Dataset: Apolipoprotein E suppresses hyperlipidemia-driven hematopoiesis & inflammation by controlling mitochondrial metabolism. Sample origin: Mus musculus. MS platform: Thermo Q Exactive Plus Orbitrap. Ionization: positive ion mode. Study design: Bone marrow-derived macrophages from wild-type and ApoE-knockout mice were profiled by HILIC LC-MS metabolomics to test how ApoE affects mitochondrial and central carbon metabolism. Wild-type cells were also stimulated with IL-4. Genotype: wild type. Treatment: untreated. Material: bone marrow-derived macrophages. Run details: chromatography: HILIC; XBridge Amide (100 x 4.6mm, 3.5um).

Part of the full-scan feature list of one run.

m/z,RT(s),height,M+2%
317.2066,293,1.2e5,-
331.1859,293,1.1e5,-
209.1527,293,1.1e5,-
505.4109,293,9.5e4,-
244.2270,293,8.8e4,-
236.1645,293,8.6e4,-
608.3842,293,7.5e4,-
178.1227,293,7.4e4,-
325.1044,293,7.0e4,-
331.2222,295,1.3e5,-
809.5863,295,1.1e5,-
208.1676,295,9.9e4,-
194.0787,295,9.2e4,-
80.0495,295,6.6e4,-
166.0975,295,6.2e4,-
152.0705,296,6.5e5,-
208.1647,296,2.1e5,-
146.1175,296,1.5e5,-
345.2015,296,1.4e5,-
170.0752,296,1.1e5,-
359.2171,296,1.0e5,-
170.0735,296,9.9e4,-
170.0888,296,9.1e4,-
217.1296,296,7.8e4,-
782.5668,298,3.4e5,-
760.5822,298,3.2e5,-
329.2067,298,2.3e5,-
786.5983,298,1.7e5,-
357.2379,298,1.5e5,-
811.6018,298,1.4e5,-
359.2535,298,1.3e5,-
134.0600,298,1.2e5,-
750.5406,298,1.2e5,-
784.5799,298,1.1e5,-
796.6172,298,1.1e5,-
426.3574,298,7.4e4,-
733.5545,298,7.1e4,-
836.6132,298,6.0e4,-
171.0783,298,5.6e4,-
428.3730,298,5.6e4,-
